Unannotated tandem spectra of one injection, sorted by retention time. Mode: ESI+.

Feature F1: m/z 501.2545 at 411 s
{[117.0668,23] [142.9388,100] [210.1607,24] [245.1543,24] [307.2641,26] [377.7382,30] [400.2158,28] [422.3658,30] [479.3359,35] [499.3666,38]}

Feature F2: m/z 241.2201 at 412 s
{[109.1006,30] [123.1162,27] [125.0942,27] [135.1167,67] [139.1109,29] [149.1324,58] [167.1429,36] [205.1940,100] [206.1973,31] [223.2042,47]}

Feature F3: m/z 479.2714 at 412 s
{[133.0841,14] [241.2180,14] [283.1734,26] [379.3331,10] [399.3065,100] [400.3123,30] [401.3118,15] [433.1449,9] [465.3771,26] [476.2531,9]}

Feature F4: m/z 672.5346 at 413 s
{[115.1118,24] [173.1525,23] [220.1307,10] [231.1940,37] [291.2116,11] [347.2809,10] [535.3827,10] [655.4949,23] [656.5034,26] [672.5263,100]}

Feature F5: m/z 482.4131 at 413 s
{[133.0840,16] [271.2621,13] [283.1758,68] [284.1805,14] [285.1769,17] [315.2885,12] [399.3060,22] [401.3067,15] [465.3752,100] [466.3777,24]}

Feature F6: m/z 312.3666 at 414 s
{[113.0556,44] [127.1106,53] [149.0609,76] [152.1525,42] [189.1248,44] [194.1392,49] [197.1174,100] [297.2187,44] [304.9651,51]}

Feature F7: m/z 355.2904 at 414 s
{[98.9793,54] [111.1163,48] [245.0767,54] [245.2230,65] [246.2265,83] [263.2335,72] [331.2976,72] [332.2090,76] [339.2396,50] [353.1755,100]}

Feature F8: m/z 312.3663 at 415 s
{[105.0328,45] [135.0446,36] [135.0816,45] [149.0586,100] [161.0915,48] [175.1454,48] [185.1296,36] [209.0987,34] [227.2311,38] [277.2554,42]}

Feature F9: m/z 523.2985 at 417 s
{[125.0978,9] [243.1526,9] [276.1045,7] [281.2454,10] [297.2510,7] [443.3343,100] [444.3328,41] [445.3406,11] [487.3305,8] [509.4030,8]}

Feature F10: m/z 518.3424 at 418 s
{[133.0878,11] [143.0213,11] [271.2663,18] [276.1507,11] [289.1544,11] [421.3508,100] [422.3517,33] [423.3610,11] [438.3766,41] [439.3705,13]}

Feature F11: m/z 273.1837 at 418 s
{[119.0846,11] [159.1392,11] [160.1390,11] [212.2083,21] [213.2067,10] [229.2132,33] [230.2180,100] [231.2182,16] [248.2286,28] [249.2262,10]}

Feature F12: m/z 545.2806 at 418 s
{[125.0968,53] [211.2086,69] [273.1778,100] [286.1883,73] [329.2099,53] [355.2105,53] [415.2052,51] [441.3178,53] [466.4145,53] [543.3690,59]}

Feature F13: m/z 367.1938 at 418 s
{[142.9998,21] [176.9855,20] [285.1347,19] [287.1322,21] [301.1439,24] [303.1456,26] [339.1680,35] [344.1699,19] [365.1347,100] [365.2650,43]}

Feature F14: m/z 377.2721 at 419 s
{[120.0803,27] [131.0840,26] [149.0976,26] [166.0833,30] [177.1084,24] [232.0817,27] [251.0440,100] [351.1890,27] [371.2287,26] [375.3045,42]}

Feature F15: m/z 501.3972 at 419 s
{[273.1793,100] [274.1844,19] [307.1876,6] [334.2303,6] [416.1943,6] [417.0831,5] [460.2471,7] [498.3661,11] [499.3626,8] [499.4260,5]}

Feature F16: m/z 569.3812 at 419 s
{[183.2085,10] [211.2006,13] [282.1262,12] [371.2260,16] [487.3563,100] [488.3628,52] [546.3432,12] [551.3674,13] [567.3482,21] [569.3799,31]}

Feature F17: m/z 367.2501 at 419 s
{[285.1336,20] [303.1494,12] [304.1356,7] [305.1489,7] [321.1588,12] [339.1663,13] [365.1360,100] [365.2134,7] [365.2647,88] [367.2450,88]}

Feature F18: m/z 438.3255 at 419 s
{[121.0999,20] [133.0854,25] [139.1086,19] [178.1179,21] [186.1128,19] [228.2420,19] [239.1464,88] [393.1595,21] [421.3498,100] [422.3568,28]}

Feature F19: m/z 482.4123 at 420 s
{[133.0868,18] [177.1113,9] [178.1179,8] [183.2112,15] [227.2399,8] [271.2615,20] [283.1773,25] [313.1328,8] [465.3770,100] [466.3807,25]}

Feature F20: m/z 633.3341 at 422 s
{[311.2850,54] [359.0567,48] [377.2632,48] [379.8588,43] [435.2725,44] [498.5155,48] [513.3799,98] [514.3783,100] [555.4844,43] [630.2285,68]}

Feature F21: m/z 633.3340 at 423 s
{[107.0884,11] [309.1349,11] [334.1502,9] [334.2501,10] [377.2616,14] [513.3793,18] [553.3613,10] [631.4138,13] [631.4445,10] [633.3246,100]}

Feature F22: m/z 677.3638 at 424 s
{[107.0843,28] [142.9328,22] [310.3141,22] [337.1094,35] [365.1296,47] [377.2624,48] [410.2412,23] [545.3418,24] [557.4055,100] [675.4523,39]}

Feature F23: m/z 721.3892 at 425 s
{[121.0649,28] [154.0787,29] [177.0449,28] [377.2642,78] [601.4258,100] [602.4274,61] [603.4553,33] [620.4276,32] [633.3421,29] [705.4519,29]}

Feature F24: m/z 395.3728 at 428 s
{[105.0710,32] [107.0868,27] [133.1003,28] [139.1475,28] [145.0998,100] [147.1138,53] [151.1479,31] [159.1163,45] [173.1327,67] [241.1938,48]}

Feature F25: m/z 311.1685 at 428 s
{[105.0687,28] [111.1190,10] [117.0720,11] [118.0770,55] [135.0429,100] [161.0960,84] [162.0976,18] [171.1272,10] [197.1871,11] [309.1279,18]}

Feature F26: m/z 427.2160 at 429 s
{[142.9342,47] [149.0199,100] [151.0943,90] [155.0749,65] [173.0912,47] [256.1643,55] [315.2261,53] [327.2738,37] [413.2750,47] [424.3171,68]}

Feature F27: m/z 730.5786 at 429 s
{[115.1109,45] [173.1532,100] [175.1355,39] [231.1942,58] [289.2339,35] [347.2783,36] [427.2036,32] [572.2507,40] [713.5396,63] [714.5458,50]}

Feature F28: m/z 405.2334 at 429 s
{[109.1017,7] [111.1190,7] [115.0769,7] [187.1422,7] [191.1032,12] [325.2690,100] [326.2745,20] [327.2895,9] [344.1640,7] [371.3167,7]}

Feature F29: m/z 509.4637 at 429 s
{[109.1017,13] [123.1161,19] [167.1428,12] [219.2090,20] [237.2187,100] [238.2230,26] [255.2282,44] [474.4383,16] [491.4496,13] [507.3246,19]}

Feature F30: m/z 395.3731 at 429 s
{[105.0690,53] [111.1173,61] [131.0857,46] [133.1027,82] [142.0766,50] [145.1004,100] [159.1161,77] [161.1307,51] [173.1316,52] [241.1945,54]}

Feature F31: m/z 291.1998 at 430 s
{[103.0540,5] [109.0643,5] [118.0407,13] [133.0642,19] [137.0587,4] [161.0591,100] [162.0622,17] [179.0703,54] [180.0717,15] [253.0333,5]}

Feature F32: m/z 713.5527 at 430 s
{[115.1113,65] [173.1533,100] [174.1591,11] [175.1345,13] [231.1953,30] [249.2046,9] [322.1935,8] [334.1468,12] [347.2729,18] [522.4066,9]}

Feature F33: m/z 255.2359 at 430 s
{[125.0971,38] [135.1152,40] [139.1117,26] [149.1320,41] [153.1266,36] [163.1474,42] [181.1582,51] [219.2113,100] [220.2122,27] [237.2193,71]}

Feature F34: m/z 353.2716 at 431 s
{[124.0516,20] [185.0727,20] [199.0236,41] [217.0356,34] [219.0349,26] [235.0429,37] [311.1545,20] [313.1776,100] [329.1634,20] [351.2537,41]}

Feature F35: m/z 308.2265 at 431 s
{[118.0391,15] [118.0792,24] [133.0626,44] [135.0437,20] [146.0703,12] [161.0597,94] [161.0960,38] [162.0623,12] [179.0687,100] [180.0749,13]}

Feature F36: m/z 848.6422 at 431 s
{[133.0832,63] [163.0606,36] [311.2920,43] [529.3134,36] [582.9729,39] [808.0064,100] [841.0622,46] [845.4924,36] [846.5191,49] [846.6165,52]}

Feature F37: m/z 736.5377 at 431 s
{[117.0926,100] [137.0574,53] [173.1565,56] [264.9864,56] [313.2080,58] [325.2740,76] [403.2798,67] [405.2310,98] [732.5772,60] [733.5742,96]}

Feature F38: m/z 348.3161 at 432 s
{[109.0992,7] [231.1466,5] [239.2369,97] [240.2404,23] [257.2463,9] [313.2734,100] [314.2769,23] [315.2745,5] [327.1596,8] [331.2813,7]}

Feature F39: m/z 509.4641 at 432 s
{[121.0998,14] [123.1122,15] [149.1308,13] [163.1510,14] [219.2086,27] [237.2203,80] [238.2272,14] [255.2303,100] [256.2320,27] [507.3333,17]}

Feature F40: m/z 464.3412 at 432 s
{[92.9022,74] [109.0642,71] [146.0976,68] [186.9479,71] [220.1245,77] [224.0622,74] [299.0703,71] [313.2709,100] [332.2267,74] [441.2041,68]}

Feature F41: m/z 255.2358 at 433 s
{[121.1012,36] [135.1160,31] [139.1116,28] [149.1312,27] [153.1254,34] [163.1476,36] [167.1434,33] [219.2102,100] [220.2139,21] [237.2200,45]}

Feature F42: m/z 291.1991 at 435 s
{[89.0436,6] [90.0482,5] [103.0522,7] [118.0407,13] [133.0636,27] [134.0690,5] [161.0589,100] [162.0629,9] [179.0701,38] [180.0726,8]}

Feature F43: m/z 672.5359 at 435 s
{[133.0862,22] [169.1977,15] [177.1101,21] [283.2588,32] [285.2806,18] [311.2882,15] [640.4131,15] [655.4988,100] [656.5010,31] [657.4918,24]}

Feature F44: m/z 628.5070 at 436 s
{[133.0864,13] [221.1354,15] [232.1332,14] [283.2623,37] [284.2673,19] [285.2777,19] [611.4704,54] [612.4789,22] [620.9083,18] [628.4996,100]}

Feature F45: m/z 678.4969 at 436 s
{[167.1068,69] [169.0718,83] [175.1480,71] [236.1550,64] [243.0887,60] [274.2148,57] [299.2150,57] [311.2926,98] [366.1400,100] [675.5336,79]}

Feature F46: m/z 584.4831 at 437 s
{[177.1092,15] [239.2337,15] [265.1620,24] [283.2632,57] [284.2645,24] [285.2760,15] [567.4464,100] [568.4437,40] [569.4540,29] [576.3928,20]}

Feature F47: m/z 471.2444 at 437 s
{[95.0868,43] [107.0876,100] [142.9370,47] [170.0780,45] [199.1711,45] [201.1855,43] [284.2776,55] [392.3742,84] [438.3390,49] [452.3604,47]}

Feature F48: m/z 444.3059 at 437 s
{[124.9878,7] [133.0809,9] [149.1315,7] [151.0966,29] [152.1038,7] [188.1295,7] [285.2692,9] [347.3152,100] [348.3184,19] [409.2994,10]}

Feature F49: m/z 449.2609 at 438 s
{[119.0867,3] [125.0967,3] [133.1016,3] [143.1092,3] [157.1192,3] [291.0181,3] [369.2963,100] [370.2973,18] [371.2983,8] [447.3147,3]}

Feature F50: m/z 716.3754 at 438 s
{[105.0337,30] [111.0425,8] [177.0901,100] [178.0940,26] [353.2751,9] [377.1948,58] [378.1969,12] [577.2969,17] [578.3041,9] [699.3350,8]}

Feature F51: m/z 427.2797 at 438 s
{[133.0873,6] [151.0945,14] [188.1265,4] [272.0674,7] [347.3128,15] [348.3150,3] [384.1924,100] [385.1956,26] [386.1972,4] [402.2048,8]}

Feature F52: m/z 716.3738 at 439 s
{[105.0334,13] [177.0910,100] [355.2595,18] [377.1939,62] [378.2002,12] [385.1970,12] [577.2915,18] [578.2972,12] [699.3327,13] [716.3694,55]}

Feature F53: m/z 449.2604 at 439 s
{[138.1442,7] [167.0631,7] [206.0983,7] [239.1451,10] [269.1126,7] [297.2990,7] [331.2673,11] [369.2957,100] [370.2944,22] [384.1853,7]}

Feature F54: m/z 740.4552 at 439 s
{[204.0794,18] [207.0798,9] [232.0728,40] [233.0774,8] [250.0843,42] [251.0865,9] [379.2386,12] [379.2821,37] [380.2854,10] [384.1929,100]}

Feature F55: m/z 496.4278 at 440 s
{[133.0860,11] [177.1115,7] [221.1382,6] [283.1745,16] [285.2807,10] [286.2831,6] [329.3024,6] [479.3929,100] [480.3971,31] [481.3932,6]}

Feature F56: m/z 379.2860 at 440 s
{[157.0269,4] [203.0701,11] [204.0797,17] [232.0760,16] [233.0798,4] [250.0852,100] [251.0898,23] [377.2632,9] [377.3140,6] [379.2830,48]}

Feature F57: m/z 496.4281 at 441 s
{[133.0862,13] [177.1115,14] [283.1743,26] [283.2605,13] [285.2766,8] [413.3216,16] [414.3265,13] [479.3936,100] [480.3943,28] [481.4000,9]}

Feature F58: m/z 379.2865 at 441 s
{[131.0020,8] [201.0219,7] [232.0681,9] [237.1581,8] [250.0825,22] [251.0888,9] [252.0916,8] [320.1232,8] [376.7721,9] [379.2808,100]}

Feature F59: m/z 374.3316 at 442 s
{[93.0710,11] [247.2401,27] [265.2517,100] [266.2531,18] [283.2653,15] [284.2685,11] [295.2553,17] [339.2889,55] [340.2928,14] [357.3008,19]}

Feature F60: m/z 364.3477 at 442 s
{[107.0710,12] [133.0869,27] [151.0964,86] [168.1107,9] [197.2274,14] [209.1302,9] [285.2771,10] [347.3152,100] [348.3175,19] [349.3195,12]}

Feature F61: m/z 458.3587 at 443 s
{[111.1149,44] [119.0846,44] [133.0878,46] [144.0813,44] [147.1160,50] [157.1217,54] [187.0920,76] [311.2547,100] [312.1415,46] [379.1501,54]}

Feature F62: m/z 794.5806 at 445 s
{[133.0396,18] [196.1471,18] [232.1210,20] [283.2637,34] [335.3033,18] [505.3398,31] [560.2812,19] [718.5339,20] [790.6107,100] [791.6119,57]}

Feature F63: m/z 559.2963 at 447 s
{[135.0491,52] [142.0764,46] [142.9391,68] [325.2110,54] [435.3127,50] [440.3475,56] [455.3373,100] [480.4222,54] [525.5509,52] [557.3831,60]}

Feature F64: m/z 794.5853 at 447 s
{[252.1263,33] [283.2614,100] [349.1389,25] [501.3425,28] [661.3214,25] [781.5272,38] [790.6144,53] [791.3998,40] [791.6089,34] [792.6148,31]}

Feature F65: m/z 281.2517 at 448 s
{[95.0854,40] [109.1005,32] [119.0867,31] [121.1006,34] [123.1154,33] [135.1157,29] [147.1153,42] [151.1109,50] [245.2253,100] [263.2356,95]}

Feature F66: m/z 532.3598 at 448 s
{[133.0862,12] [193.1071,8] [239.1474,8] [397.2749,12] [435.3665,100] [436.3685,18] [452.3915,46] [453.4018,17] [529.3444,15] [530.3537,9]}

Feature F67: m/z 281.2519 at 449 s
{[97.0997,25] [111.1168,27] [119.0862,39] [125.1337,24] [133.1011,24] [135.1165,25] [161.1313,29] [165.1277,31] [245.2246,100] [263.2364,54]}

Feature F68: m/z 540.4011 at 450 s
{[127.0769,11] [197.2206,11] [311.2962,15] [457.3500,100] [458.3508,72] [459.3488,13] [480.4847,11] [528.7007,11] [538.3259,16] [538.4643,12]}

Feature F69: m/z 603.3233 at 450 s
{[142.9368,80] [177.0449,63] [179.1436,63] [273.1754,71] [278.1963,63] [413.2346,66] [483.3767,97] [499.3859,71] [564.4396,100] [600.4117,66]}

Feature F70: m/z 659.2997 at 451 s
{[133.0876,100] [177.1110,61] [221.1395,85] [337.1041,62] [338.0283,56] [358.2772,73] [578.4039,52] [638.3028,92] [639.3098,95] [657.4594,61]}

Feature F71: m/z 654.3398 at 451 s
{[133.0865,8] [147.1168,9] [240.0449,7] [325.2045,8] [337.0229,37] [338.0235,11] [393.0813,16] [637.3074,100] [638.3101,66] [639.3072,15]}

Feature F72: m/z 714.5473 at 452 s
{[283.2629,100] [284.2640,27] [285.2665,5] [463.2502,5] [548.8153,4] [697.5092,15] [698.5140,13] [699.5054,4] [710.7952,5] [712.4676,4]}

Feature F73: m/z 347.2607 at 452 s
{[125.0989,61] [131.0862,61] [286.0973,58] [287.2823,61] [318.8687,58] [327.2447,58] [327.2950,58] [345.1715,100]}

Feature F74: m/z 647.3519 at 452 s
{[133.0901,35] [142.9369,39] [239.0874,35] [265.0997,25] [287.1427,24] [527.3949,100] [528.3931,26] [529.4018,28] [567.3740,43] [645.4000,25]}

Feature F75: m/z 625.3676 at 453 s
{[133.0877,6] [168.1028,6] [178.1151,6] [199.1202,6] [399.8457,6] [501.3759,19] [545.4001,100] [546.4028,41] [547.4172,18] [623.4224,7]}

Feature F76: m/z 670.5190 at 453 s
{[265.1727,12] [283.2627,100] [284.2630,33] [347.2595,17] [545.4023,10] [546.4050,12] [589.4287,35] [590.4319,21] [653.4836,23] [654.4777,13]}

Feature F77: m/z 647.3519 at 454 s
{[141.1131,22] [239.0847,28] [287.1440,15] [391.2810,17] [479.3291,17] [523.3634,17] [527.3926,100] [528.3882,39] [544.3957,15] [568.4656,16]}

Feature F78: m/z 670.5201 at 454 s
{[133.0859,22] [186.1153,10] [283.2614,100] [284.2657,30] [501.3601,10] [589.4279,85] [590.4307,27] [591.4331,13] [653.4818,27] [654.4856,15]}

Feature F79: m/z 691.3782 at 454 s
{[131.0087,4] [239.0870,6] [309.1382,4] [347.2541,5] [435.3053,5] [571.4142,21] [572.4160,8] [591.4260,4] [689.4959,6] [691.3685,100]}

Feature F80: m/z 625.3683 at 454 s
{[177.1120,13] [221.1377,13] [283.2617,100] [284.2664,34] [545.3991,89] [545.4667,11] [546.4027,33] [547.4131,12] [609.4534,32] [610.4590,13]}

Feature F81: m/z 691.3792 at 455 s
{[102.0709,11] [142.9385,15] [239.0836,17] [265.0984,13] [283.1199,12] [391.2734,13] [398.9321,10] [571.4145,100] [572.4177,31] [611.4689,11]}

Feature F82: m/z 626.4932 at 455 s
{[141.1107,11] [188.1007,9] [283.2626,100] [284.2639,35] [285.2695,12] [545.4005,39] [546.4058,15] [609.4557,35] [610.4619,16] [624.4800,9]}

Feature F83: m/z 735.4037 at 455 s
{[133.0832,20] [239.0832,30] [309.2731,27] [310.2090,23] [615.4461,100] [616.4518,31] [633.4584,27] [634.4535,62] [635.4666,39] [655.4802,24]}

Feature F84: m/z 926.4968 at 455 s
{[191.1037,12] [319.9308,12] [321.9275,12] [565.9634,14] [677.9780,13] [789.9980,16] [922.0127,85] [923.0104,100] [924.0142,20] [926.4863,15]}

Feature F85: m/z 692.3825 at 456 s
{[131.0073,17] [151.0361,17] [265.1008,19] [391.2878,16] [571.4177,100] [572.4197,19] [573.4236,21] [587.4131,18] [611.4276,18] [689.4879,16]}

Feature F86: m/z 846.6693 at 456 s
{[115.1098,100] [117.0912,51] [173.1522,48] [231.1914,90] [289.2352,57] [337.9442,40] [566.0135,48] [723.5094,40] [807.9970,71] [829.6171,70]}

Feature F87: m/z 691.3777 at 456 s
{[155.1268,30] [177.1087,27] [391.2801,27] [571.4172,100] [572.4216,43] [587.4141,34] [589.4227,28] [591.4265,45] [611.4548,28] [688.4572,28]}

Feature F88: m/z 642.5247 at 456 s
{[133.0857,100] [174.9032,42] [202.1086,40] [222.0519,47] [271.2661,40] [286.6827,40] [298.2766,40] [625.4909,55] [626.4891,72] [636.9637,57]}

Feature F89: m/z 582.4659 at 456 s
{[177.1189,7] [214.1307,12] [283.2617,100] [284.2670,18] [311.2997,10] [361.2260,9] [565.4238,26] [566.4308,15] [579.3554,8] [580.4027,11]}

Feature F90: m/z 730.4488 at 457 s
{[309.2878,6] [317.6981,4] [379.3202,4] [615.4392,12] [633.4521,100] [634.4615,26] [635.4599,5] [636.4522,4] [706.3390,4] [726.4247,4]}

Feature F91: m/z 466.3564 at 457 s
{[99.0821,37] [123.1166,43] [235.1843,37] [294.1758,57] [304.1876,46] [331.3033,37] [421.3580,58] [427.3530,40] [448.3858,42] [449.3776,100]}

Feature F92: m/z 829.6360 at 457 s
{[115.1115,30] [117.0901,15] [173.1534,100] [175.1335,11] [231.1959,53] [232.1975,17] [233.1741,10] [289.2346,17] [309.2770,17] [405.3208,10]}

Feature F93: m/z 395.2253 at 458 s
{[209.0793,24] [313.1650,68] [331.1769,63] [332.1857,32] [333.1723,26] [349.1895,100] [351.1803,36] [367.1984,51] [372.2039,25] [393.2948,22]}

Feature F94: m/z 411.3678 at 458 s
{[93.0671,73] [141.0664,58] [144.0884,58] [176.1518,58] [239.1831,71] [336.1375,56] [369.2528,80] [370.2454,62] [396.4165,78] [409.2878,100]}

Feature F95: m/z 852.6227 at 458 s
{[173.1539,59] [231.1939,38] [313.2053,48] [345.2144,42] [441.2199,45] [466.3492,39] [551.4318,38] [569.4351,52] [848.6573,100] [849.6585,98]}

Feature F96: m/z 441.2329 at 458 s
{[142.9393,13] [151.0957,62] [178.9227,13] [188.1265,100] [206.1385,21] [310.1621,14] [361.3310,14] [401.1383,14] [423.3621,19] [439.3168,94]}

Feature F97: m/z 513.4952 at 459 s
{[239.2342,100] [240.2409,17] [257.2456,61] [275.2534,27] [354.2513,26] [371.2562,23] [397.2709,18] [455.3081,20] [510.3417,16] [511.3472,21]}

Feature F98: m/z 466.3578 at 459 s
{[141.1656,16] [157.0817,16] [239.1483,100] [241.1643,19] [339.2800,16] [383.3089,27] [384.3147,24] [419.2336,16] [449.3791,27] [451.3883,16]}

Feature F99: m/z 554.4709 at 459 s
{[133.0849,23] [205.1186,12] [299.2955,13] [313.1961,12] [327.2007,22] [343.3199,12] [537.4344,89] [538.4403,45] [539.4308,13] [554.4636,100]}

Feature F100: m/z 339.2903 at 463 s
{[153.1300,11] [217.0323,9] [221.1581,7] [224.1812,7] [246.7225,8] [257.2426,6] [284.1971,8] [321.2695,7] [337.1044,61] [339.2865,100]}

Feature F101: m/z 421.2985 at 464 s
{[133.0877,21] [151.0972,16] [159.1240,16] [169.0501,15] [195.1229,100] [339.2836,19] [340.2908,19] [405.3569,75] [406.3602,18] [419.3096,36]}

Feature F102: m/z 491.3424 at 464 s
{[105.0685,54] [144.0715,61] [155.0978,94] [189.1628,78] [221.1397,54] [232.1269,98] [333.1949,57] [471.1813,57] [485.3438,80] [489.3515,100]}

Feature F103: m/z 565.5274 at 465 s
{[135.1174,14] [247.2401,19] [265.2520,100] [266.2542,19] [283.2628,65] [284.2660,14] [309.2753,13] [529.4935,23] [547.5077,24] [548.5130,13]}

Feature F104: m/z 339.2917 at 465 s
{[122.0995,12] [163.0757,15] [185.0131,13] [195.0667,20] [199.0266,16] [259.2056,14] [261.2614,13] [321.2102,13] [337.1051,100] [337.1962,13]}

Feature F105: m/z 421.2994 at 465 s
{[106.0662,44] [115.0769,47] [133.0877,68] [143.0616,47] [336.1724,70] [357.1921,91] [377.2591,49] [405.3560,49] [419.2834,100] [419.3173,74]}

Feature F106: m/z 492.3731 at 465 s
{[105.0693,69] [124.0825,63] [141.1655,53] [164.0979,59] [177.1116,82] [177.1585,75] [179.1381,57] [199.1247,100] [364.3159,53] [457.3694,53]}

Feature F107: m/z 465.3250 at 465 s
{[133.0327,4] [135.1114,4] [239.1503,5] [307.1977,4] [313.2698,6] [354.1885,5] [383.3136,11] [384.3170,7] [463.3251,8] [465.3181,100]}

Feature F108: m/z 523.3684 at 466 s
{[121.0998,19] [133.0846,15] [191.1434,14] [211.0967,16] [258.2495,15] [285.2773,16] [309.2752,50] [479.3983,23] [489.3476,23] [521.3433,100]}

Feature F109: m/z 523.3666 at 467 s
{[131.1067,15] [177.1144,16] [193.1570,15] [257.2501,24] [283.1709,12] [285.2784,13] [288.8244,13] [479.3949,20] [521.2061,14] [521.3430,100]}

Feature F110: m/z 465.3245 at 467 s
{[133.0924,9] [147.1135,8] [200.8613,7] [318.1875,10] [336.1718,13] [361.0297,7] [383.3180,15] [407.3331,11] [463.2906,8] [465.3181,100]}

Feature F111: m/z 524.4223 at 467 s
{[211.0940,49] [241.2492,54] [276.2101,38] [285.2875,35] [311.1714,37] [429.3076,49] [479.3937,100] [480.3976,38] [521.3422,65] [522.3530,39]}

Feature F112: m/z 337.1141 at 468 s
{[110.9766,63] [111.0478,66] [125.9543,66] [135.0122,80] [164.9881,66] [167.0246,69] [171.0830,63] [175.1506,69] [335.1687,83] [335.2261,100]}

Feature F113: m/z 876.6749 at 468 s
{[127.1487,2] [133.0862,2] [144.9799,2] [309.1927,2] [465.3281,2] [523.3619,2] [859.6335,7] [860.6414,6] [873.5045,2] [876.6621,100]}

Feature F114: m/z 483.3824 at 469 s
{[203.1785,7] [239.1483,11] [239.2324,10] [284.9585,7] [405.3685,7] [435.3748,17] [437.3766,9] [480.3425,9] [481.2924,13] [481.3653,100]}

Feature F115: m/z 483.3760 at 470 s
{[189.1154,6] [195.1246,17] [239.1441,8] [381.2982,6] [383.3192,6] [435.3683,10] [480.3315,6] [480.3832,11] [481.2871,10] [481.3637,100]}

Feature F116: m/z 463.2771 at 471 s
{[115.1102,17] [117.0910,14] [173.1530,20] [185.1313,11] [214.1574,12] [231.1968,14] [383.3113,100] [384.3151,43] [385.3131,10] [443.3448,9]}

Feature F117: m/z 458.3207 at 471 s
{[116.1150,8] [151.0944,23] [173.1520,8] [188.1256,9] [231.1913,9] [313.2808,8] [361.3303,100] [362.3329,26] [378.3615,13] [458.3170,9]}

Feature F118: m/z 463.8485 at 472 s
{[115.1120,9] [117.0887,13] [173.1541,25] [214.1542,12] [272.1964,11] [383.3111,100] [384.3160,25] [452.8513,11] [455.3255,42] [455.8281,17]}

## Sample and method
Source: Homo sapiens
Instrument: maXis
Preparation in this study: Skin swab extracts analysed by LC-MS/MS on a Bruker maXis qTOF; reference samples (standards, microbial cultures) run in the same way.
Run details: material: skin swab
Data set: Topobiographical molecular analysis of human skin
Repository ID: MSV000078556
